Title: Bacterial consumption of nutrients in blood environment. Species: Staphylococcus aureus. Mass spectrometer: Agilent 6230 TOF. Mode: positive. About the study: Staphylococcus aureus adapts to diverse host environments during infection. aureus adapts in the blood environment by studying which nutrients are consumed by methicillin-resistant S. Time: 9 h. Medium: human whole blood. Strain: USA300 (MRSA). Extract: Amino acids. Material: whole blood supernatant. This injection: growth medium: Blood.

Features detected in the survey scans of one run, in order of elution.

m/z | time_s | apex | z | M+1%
212.103 | 1213 | 8.5e3 | - | -
295.204 | 1215 | 1.9e4 | - | -
248.089 | 1215 | 1.3e4 | - | -
277.114 | 1215 | 9.5e3 | - | -
219.138 | 1215 | 8.0e3 | - | -
179.539 | 1216 | 6.9e3 | - | -
246.065 | 1217 | 2.2e4 | - | -
199.085 | 1217 | 1.0e4 | - | -
314.000 | 1217 | 9.1e3 | - | -
212.107 | 1217 | 8.5e3 | - | -
362.976 | 1217 | 6.9e3 | - | -
264.104 | 1217 | 6.7e3 | - | -
327.076 | 1218 | 1.1e4 | - | -
297.158 | 1218 | 1.1e4 | - | -
104.059 | 1218 | 7.4e3 | - | -
246.067 | 1219 | 2.0e4 | - | -
159.003 | 1219 | 1.4e4 | - | -
232.151 | 1219 | 8.5e3 | - | -
325.158 | 1219 | 7.9e3 | - | -
170.077 | 1220 | 1.5e4 | - | -
216.085 | 1220 | 8.1e3 | - | -
171.088 | 1221 | 1.6e4 | - | -
219.056 | 1221 | 8.9e3 | - | -
327.145 | 1222 | 1.2e4 | - | -
192.078 | 1223 | 1.1e4 | - | -
172.086 | 1223 | 9.5e3 | - | -
240.127 | 1223 | 9.3e3 | - | -
287.090 | 1225 | 1.3e4 | - | -
127.068 | 1226 | 3.2e4 | - | -
182.105 | 1226 | 2.6e4 | - | -
270.114 | 1226 | 1.5e4 | - | -
264.110 | 1226 | 7.1e3 | - | -
235.106 | 1227 | 1.4e4 | - | -
288.113 | 1227 | 1.3e4 | - | -
56.975 | 1227 | 1.2e4 | - | -
272.101 | 1227 | 9.9e3 | - | -
224.107 | 1227 | 7.4e3 | - | -
281.134 | 1228 | 1.2e4 | - | -
241.098 | 1229 | 3.5e4 | - | -
337.054 | 1229 | 9.6e3 | - | -
323.163 | 1229 | 8.3e3 | - | -
399.244 | 1229 | 8.1e3 | - | -
159.006 | 1231 | 1.6e4 | - | -
314.000 | 1231 | 1.0e4 | - | -
520.342 | 1231 | 7.1e3 | - | -
200.049 | 1232 | 1.2e4 | - | -
280.162 | 1232 | 1.0e4 | - | -
212.103 | 1232 | 8.4e3 | - | -
294.014 | 1232 | 8.0e3 | - | -
233.079 | 1233 | 1.5e4 | - | -
279.125 | 1233 | 1.3e4 | - | -
262.096 | 1233 | 1.2e4 | - | -
240.125 | 1233 | 1.0e4 | - | -
189.062 | 1233 | 7.5e3 | - | -
133.561 | 1233 | 7.5e3 | - | -
321.032 | 1233 | 6.7e3 | - | -
199.087 | 1234 | 1.0e4 | - | -
248.087 | 1235 | 1.2e4 | - | -
172.087 | 1235 | 1.1e4 | - | -
179.542 | 1235 | 9.1e3 | - | -
232.105 | 1236 | 1.5e4 | - | -
142.069 | 1236 | 1.0e4 | - | -
199.127 | 1236 | 9.6e3 | - | -
175.030 | 1236 | 7.4e3 | - | -
154.074 | 1236 | 7.3e3 | - | -
112.551 | 1237 | 1.1e4 | - | -
113.048 | 1237 | 9.1e3 | - | -
276.087 | 1237 | 8.7e3 | - | -
209.185 | 1237 | 7.6e3 | - | -
109.537 | 1237 | 6.6e3 | - | -
127.068 | 1238 | 3.1e4 | - | -
322.183 | 1238 | 1.6e4 | - | -
281.136 | 1238 | 1.2e4 | - | -
192.080 | 1238 | 1.1e4 | - | -
291.102 | 1238 | 1.1e4 | - | -
254.116 | 1238 | 9.6e3 | - | -
147.003 | 1238 | 7.3e3 | - | -
337.051 | 1239 | 9.8e3 | - | -
219.138 | 1240 | 8.0e3 | - | -
203.058 | 1241 | 1.9e4 | - | -
189.067 | 1241 | 6.7e3 | - | -
204.024 | 1242 | 6.7e3 | - | -
316.976 | 1243 | 7.2e3 | - | -
229.118 | 1244 | 2.0e4 | - | -
142.069 | 1244 | 1.1e4 | - | -
192.078 | 1244 | 1.1e4 | - | -
335.036 | 1244 | 9.9e3 | - | -
413.226 | 1244 | 8.2e3 | - | -
144.119 | 1245 | 1.7e4 | - | -
248.089 | 1245 | 1.4e4 | - | -
321.027 | 1245 | 6.6e3 | - | -
241.095 | 1246 | 3.3e4 | - | -
203.062 | 1246 | 1.8e4 | - | -
232.102 | 1246 | 1.4e4 | - | -
323.158 | 1246 | 8.8e3 | - | -
150.571 | 1247 | 9.0e3 | - | -
297.158 | 1248 | 1.2e4 | - | -
127.045 | 1249 | 3.4e4 | - | -
192.540 | 1249 | 1.1e4 | - | -
278.143 | 1249 | 9.7e3 | - | -
